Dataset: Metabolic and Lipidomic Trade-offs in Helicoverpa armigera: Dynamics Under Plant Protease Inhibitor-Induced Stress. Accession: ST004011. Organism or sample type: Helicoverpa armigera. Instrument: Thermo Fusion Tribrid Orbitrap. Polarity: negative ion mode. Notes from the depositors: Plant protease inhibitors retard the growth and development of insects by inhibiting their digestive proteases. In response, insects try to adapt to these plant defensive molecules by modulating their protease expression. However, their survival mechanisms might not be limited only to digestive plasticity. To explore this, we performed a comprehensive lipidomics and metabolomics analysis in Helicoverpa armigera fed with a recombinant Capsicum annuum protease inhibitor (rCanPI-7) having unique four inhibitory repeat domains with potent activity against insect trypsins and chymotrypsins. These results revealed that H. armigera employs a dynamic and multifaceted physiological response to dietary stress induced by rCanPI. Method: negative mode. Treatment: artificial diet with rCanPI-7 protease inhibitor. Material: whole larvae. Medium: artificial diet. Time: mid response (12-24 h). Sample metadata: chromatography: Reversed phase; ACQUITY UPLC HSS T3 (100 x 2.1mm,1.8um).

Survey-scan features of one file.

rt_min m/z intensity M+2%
10.24 316.9482 9.2e4 -
10.24 870.5518 5.6e4 15
10.24 768.5201 5.3e4 -
10.24 525.4536 3.8e4 -
10.24 854.5185 3.0e4 -
10.24 840.5410 2.5e4 -
10.24 588.8987 2.5e4 -
10.24 757.5377 2.3e4 -
10.24 374.9070 2.0e4 -
10.24 598.5055 1.2e4 -
10.24 656.8865 1.1e4 -
10.24 823.4201 1.0e4 -
10.24 588.4488 1.0e4 -
10.24 311.1692 9.2e3 -
10.24 671.4694 9.1e3 -
10.27 782.5357 8.2e4 -
10.27 384.9358 7.7e4 -
10.27 452.9234 7.3e4 -
10.27 645.4538 7.2e4 -
10.27 248.9608 5.5e4 -
10.27 720.4994 5.0e4 -
10.27 520.9111 4.4e4 -
10.27 852.5024 3.9e4 -
10.27 808.5160 3.2e4 -
10.27 635.4432 2.4e4 -
10.27 764.5010 2.4e4 -
10.27 635.4242 2.3e4 -
10.27 306.9195 1.9e4 -
10.27 984.4438 1.8e4 -
10.27 554.4784 1.7e4 -
10.27 442.8946 1.7e4 -
10.27 922.5063 1.4e4 -
10.27 950.4690 1.2e4 -
10.27 539.4691 1.2e4 -
10.27 750.5130 1.0e4 -
10.30 570.4753 8.9e4 -
10.30 614.5012 3.9e4 -
10.30 582.4749 3.3e4 -
10.30 916.4561 3.1e4 -
10.30 681.5348 2.6e4 -
10.30 789.5404 2.0e4 -
10.30 877.2171 1.4e4 -
10.30 787.5645 9.4e3 -
10.33 848.4686 9.1e4 -
10.33 942.4720 6.7e4 -
10.33 725.4869 3.5e4 -
10.33 1010.4587 3.4e4 -
10.33 615.4576 3.0e4 -
10.33 473.4223 1.9e4 -
10.33 791.5209 1.5e4 -
10.33 401.2915 9.7e3 -
10.36 552.4640 8.4e4 -
10.36 796.4689 4.6e4 -
10.36 540.4646 4.6e4 -
10.36 395.3540 1.9e4 -
10.42 712.5341 4.0e4 -
10.42 737.5183 1.9e4 -
10.42 876.5796 1.2e4 -
10.45 850.5626 8.6e4 -
10.45 790.5180 2.3e4 -
10.45 762.5298 1.7e4 -
10.48 565.4857 3.8e4 -
10.51 206.7675 5.6e4 -
10.51 687.5122 2.6e4 -
10.51 826.6665 2.5e4 -
10.51 206.8933 1.9e4 -
10.51 759.5196 1.8e4 -
10.51 786.5219 1.7e4 -
10.51 870.5915 1.3e4 -
10.51 790.6013 1.3e4 -
10.51 827.6595 1.0e4 -
10.54 766.5414 5.9e4 -
10.54 819.5563 4.5e4 -
10.54 748.5599 4.0e4 -
10.54 206.8902 4.0e4 -
10.54 833.6770 3.9e4 -
10.54 767.5435 3.5e4 -
10.54 206.6445 3.2e4 -
10.54 597.4772 3.1e4 -
10.54 856.5733 2.0e4 -
10.54 819.5809 1.8e4 -
10.54 898.5636 1.7e4 -
10.54 894.4998 1.7e4 -
10.54 685.4860 1.6e4 -
10.54 911.5270 1.6e4 -
10.54 559.4747 1.5e4 -
10.54 732.5875 1.4e4 -
10.54 207.1401 1.4e4 -
10.54 767.5208 1.3e4 -
10.54 409.3126 9.6e3 -
10.57 833.6523 3.0e4 -
10.57 894.5107 2.0e4 -
10.57 873.5506 1.1e4 -
10.60 827.4906 4.2e4 -
10.60 760.5623 4.1e4 -
10.60 827.6236 4.1e4 -
10.60 711.5005 3.2e4 -
10.60 956.5191 1.8e4 -
10.60 555.4930 1.3e4 -
10.60 542.4814 1.3e4 -
10.60 885.5509 9.8e3 -
10.63 772.5601 4.5e4 -
10.63 647.5163 2.3e4 -
10.63 721.5030 2.2e4 -
10.63 940.5408 1.0e4 -
10.66 813.5431 6.4e4 -
10.66 671.4682 5.7e4 -
10.66 738.5502 4.8e4 -
10.66 910.5243 2.9e4 -
10.66 728.5204 1.9e4 -
10.66 598.4797 1.6e4 -
10.66 720.5022 1.6e4 -
10.66 768.4846 1.1e4 -
10.66 735.5281 1.1e4 -
10.66 503.4125 1.0e4 -
10.66 831.5492 9.3e3 -
10.66 591.5021 9.0e3 -
10.68 662.4793 1.6e4 -
10.68 946.5720 1.1e4 -
10.68 1173.7659 1.1e4 -
10.71 697.4844 5.3e4 -
10.71 843.5499 4.5e4 -
10.71 833.6686 2.4e4 -
10.71 772.5162 1.6e4 -
10.71 881.5297 1.3e4 -
10.74 846.5532 3.0e4 -
10.74 677.5260 2.3e4 -
10.74 659.5495 1.9e4 -
10.74 902.5807 1.4e4 -
10.74 937.5260 1.1e4 -
10.74 903.5270 9.8e3 -
10.77 647.4895 4.9e4 -
10.77 451.3417 3.3e4 -
10.77 1175.7800 2.8e4 -
10.77 645.4742 2.1e4 -
10.77 572.4910 2.0e4 -
10.77 598.5079 1.7e4 -
10.77 952.5092 1.6e4 -
10.77 891.5486 1.5e4 -
10.77 729.5581 1.4e4 -
10.77 648.5190 9.1e3 -
10.80 856.5341 7.1e4 14
10.80 1030.5254 7.0e4 -
10.80 884.5203 5.4e4 41
10.80 696.4990 5.1e4 -
10.80 872.5682 5.0e4 22
10.80 771.5687 3.5e4 -
10.80 795.4898 3.4e4 -
10.80 794.4980 3.1e4 -
10.80 756.4820 2.5e4 -
10.80 664.4784 2.5e4 -
10.80 643.4581 2.3e4 -
10.80 616.5174 2.2e4 -
10.80 473.2839 2.2e4 -
10.80 377.2737 1.6e4 -
10.80 769.5126 1.6e4 -
10.80 316.9483 1.5e4 -
10.80 659.4732 1.5e4 -
10.80 848.4709 1.4e4 -
10.80 508.4751 1.3e4 -
10.80 447.3857 1.3e4 -
10.80 924.5159 1.2e4 -
10.80 920.5683 1.1e4 -
10.80 636.3874 1.1e4 -
10.80 911.5696 9.5e3 -
10.83 571.4706 5.8e4 -
10.83 765.5788 5.5e4 -
10.83 760.5157 5.5e4 -
10.83 387.1154 5.0e4 -
10.83 762.5754 4.6e4 -
10.83 849.5526 4.5e4 -
10.83 882.5505 3.7e4 -
10.83 790.5010 3.2e4 -
10.83 842.5564 3.1e4 -
10.83 623.5277 3.0e4 -
10.83 752.5250 2.9e4 -
10.83 735.5688 2.8e4 -
10.83 1098.5127 2.6e4 -
10.83 668.4588 2.4e4 -
10.83 936.5227 2.3e4 -
10.83 622.5069 2.2e4 -
10.83 613.4810 2.2e4 -
10.83 997.5270 2.1e4 -
10.83 341.1098 2.0e4 -
10.83 593.4920 2.0e4 -
10.83 635.5031 1.7e4 -
10.83 556.4518 1.6e4 -
10.83 841.5228 1.5e4 -
10.83 756.5650 1.4e4 -
10.83 491.3609 1.2e4 -
10.86 887.5683 4.1e4 -
10.86 665.5500 4.1e4 -
10.86 854.5201 2.8e4 -
10.86 815.5107 1.8e4 -
10.86 564.4733 1.3e4 -
10.86 310.1747 1.2e4 -
10.86 840.4540 1.2e4 -
10.86 734.5372 1.1e4 -
10.86 481.3336 1.0e4 -
10.89 714.4676 8.2e4 -
10.89 772.4689 5.6e4 -
10.89 714.4566 5.0e4 -
10.89 918.4723 4.3e4 -
10.89 615.4775 3.4e4 -
10.89 770.5359 3.0e4 -
10.89 642.4978 1.3e4 -
10.89 778.5163 9.4e3 -
10.89 612.4501 9.2e3 -
10.92 605.5173 5.4e4 -
10.92 784.5532 5.1e4 -
10.92 785.5753 4.5e4 -
10.92 750.5281 4.3e4 -
10.92 691.5653 4.3e4 -
10.92 708.8778 3.2e4 -
10.92 798.4698 2.7e4 -
10.92 761.5194 2.3e4 -
10.92 854.5649 2.1e4 -
10.92 563.4700 2.1e4 -
10.92 844.4658 1.5e4 -
10.92 721.2261 1.3e4 -
10.92 951.2386 1.3e4 -
10.95 715.5441 5.2e4 -
10.95 699.5197 1.3e4 -
10.98 747.6054 3.2e4 -
10.98 870.4870 1.3e4 -
11.01 844.5330 4.5e4 -
11.01 875.5689 4.2e4 -
11.01 737.5421 4.1e4 -
11.01 824.4878 3.9e4 -
11.01 687.5401 3.7e4 -
11.01 798.4869 3.1e4 -
11.01 840.5782 3.0e4 -
11.01 740.6016 2.1e4 -
11.01 944.4898 2.0e4 -
11.01 883.5417 2.0e4 -
11.01 734.5826 1.9e4 -
11.01 731.5261 1.8e4 -
11.01 726.5376 1.7e4 -
11.01 855.5674 1.6e4 -
11.04 741.4764 3.7e4 -
11.04 567.5020 1.2e4 -
11.07 837.5510 6.8e4 20
11.07 857.5646 4.1e4 -
11.07 795.8572 2.0e4 -
11.07 813.5525 2.0e4 -
11.07 809.3636 1.7e4 -
11.07 809.3395 1.4e4 -
11.07 607.5160 1.1e4 -
11.07 796.8389 9.9e3 -
11.07 255.1610 9.8e3 -
11.10 802.4983 3.0e4 -
11.10 200.7671 2.0e4 -
11.10 200.8932 1.6e4 -
11.10 603.4658 1.5e4 -
11.13 200.6411 6.4e4 -
11.13 397.3700 4.7e4 -
11.13 200.6439 3.1e4 -
11.13 200.8903 2.4e4 -
11.13 963.6306 1.6e4 -
11.13 586.5078 1.2e4 -
11.16 639.4327 8.3e4 12
11.16 829.5186 5.2e4 -
11.16 203.8555 4.7e4 -
11.16 623.4916 3.6e4 -
11.16 828.4966 2.7e4 -
11.16 203.9770 2.2e4 -
11.16 203.9830 2.0e4 -
11.16 710.5147 1.8e4 -
11.16 828.4717 1.5e4 -
11.16 531.4442 8.9e3 -
11.19 207.1487 1.9e4 -
11.19 835.7140 1.6e4 -
11.19 753.5163 1.4e4 -
11.19 204.1047 9.5e3 -
11.22 207.1449 7.4e4 -
11.22 770.5809 6.8e4 -
11.22 673.4844 4.0e4 -
11.22 207.1473 4.0e4 -
11.22 207.3941 3.5e4 -
11.22 552.5019 2.3e4 -
11.22 913.5448 2.1e4 -
11.22 935.6544 1.9e4 -
11.22 207.3971 1.8e4 -
11.22 718.5827 1.8e4 -
11.22 570.4683 1.5e4 -
11.22 758.5817 1.5e4 -
11.22 822.5571 1.4e4 -
11.22 932.5218 1.3e4 -
11.22 327.2548 1.1e4 -
11.22 564.5010 9.6e3 -
11.25 750.5874 8.8e4 -
11.25 934.6507 1.5e4 -
11.28 207.2708 2.9e4 -
11.28 912.5401 2.1e4 -
11.28 606.5122 2.0e4 -
11.28 866.5758 1.0e4 -
11.31 717.5800 3.4e4 -
11.31 771.5867 3.0e4 -
11.34 852.5786 6.6e4 -
11.34 796.5153 5.4e4 -
11.34 889.5840 3.6e4 -
11.34 821.5501 3.4e4 -
11.34 731.5351 2.3e4 -
11.34 766.5053 1.0e4 -
11.34 900.5792 9.5e3 -
11.36 800.5929 7.1e4 -
11.36 755.5449 5.8e4 -
11.36 581.5168 5.5e4 -
11.36 845.5684 3.9e4 -
11.36 886.5377 3.5e4 51
11.36 1032.5409 3.0e4 -
11.36 775.5500 3.0e4 -
11.36 860.5221 2.8e4 -
11.36 1181.7068 2.8e4 -
11.36 931.5538 2.5e4 -
11.36 1006.5246 2.3e4 -
11.36 779.5964 2.0e4 -
11.36 764.5471 1.7e4 -
11.36 958.5381 1.7e4 -
11.39 675.5475 4.2e4 -
11.39 699.4994 3.9e4 -
11.39 922.5810 3.8e4 -
11.39 690.5096 3.3e4 -
11.39 858.5483 2.6e4 -
11.39 874.5826 2.5e4 -
11.39 706.5622 2.1e4 -
11.39 844.5725 1.6e4 -
11.39 851.4883 9.4e3 -
11.42 856.5767 2.3e4 -
11.45 700.5323 5.7e4 -
11.45 716.5642 4.7e4 -
11.45 774.4839 1.5e4 -
11.45 395.3907 1.5e4 -
11.45 781.5677 1.2e4 -
11.48 852.5006 8.2e4 -
11.48 859.5813 8.0e4 -
11.48 705.5575 2.9e4 -
11.48 660.5366 1.9e4 -
11.48 659.4396 1.8e4 -
11.48 566.5169 1.6e4 -
11.48 822.5308 1.4e4 -
11.48 268.9837 1.2e4 -
11.48 927.5664 1.0e4 -
11.51 536.5059 2.8e4 -
11.51 818.5325 2.7e4 -
11.51 860.5056 2.7e4 -
11.51 650.5007 2.5e4 -
11.51 840.5816 2.3e4 -
11.51 871.5808 2.1e4 -
11.51 823.5245 1.6e4 -
11.54 789.5516 6.0e4 -
11.54 578.5175 5.8e4 -
11.54 763.5535 4.4e4 28
11.54 909.5580 4.0e4 -
11.54 730.5605 3.5e4 -
11.54 692.5104 3.2e4 -
11.54 856.5369 1.1e4 -
11.54 311.1696 9.0e3 -
11.54 280.2370 8.9e3 -
11.57 607.5325 4.0e4 -
11.57 699.5478 2.6e4 -
11.57 742.4642 1.9e4 -
11.60 773.5420 3.1e4 -
11.60 644.5496 2.2e4 -
11.60 596.5180 1.3e4 -
11.63 836.5441 9.0e4 -
11.63 533.4594 8.9e4 -
11.63 717.5567 7.7e4 -
11.63 605.4807 6.2e4 -
11.63 800.5026 5.2e4 -
11.63 696.4900 5.0e4 -
11.63 411.3855 4.5e4 -
11.63 826.5056 3.3e4 -
11.63 736.5729 2.7e4 -
11.63 661.5066 2.5e4 -
11.63 579.4658 2.3e4 -
11.66 802.6076 6.7e4 -
11.66 602.4944 4.6e4 34
11.66 651.4788 4.5e4 -
11.66 641.5133 3.7e4 -
11.66 742.6063 3.4e4 -
11.66 678.4972 3.1e4 -
11.66 595.4525 2.8e4 -
11.66 676.5231 2.7e4 -
11.66 742.6185 2.5e4 -
11.66 664.4198 2.2e4 -
11.66 621.5230 2.2e4 -
11.66 590.4946 1.9e4 -
11.66 726.5865 1.7e4 -
11.66 872.5018 1.6e4 -
11.66 830.6842 1.4e4 -
11.66 768.5999 1.3e4 -
11.66 801.5773 1.3e4 -
11.66 702.5489 1.1e4 -
11.66 894.4921 1.1e4 -
11.69 601.5177 7.9e4 -
11.69 946.5040 5.4e4 -
11.69 862.5205 2.9e4 -
11.69 584.4849 2.0e4 -
11.69 806.5474 1.9e4 -
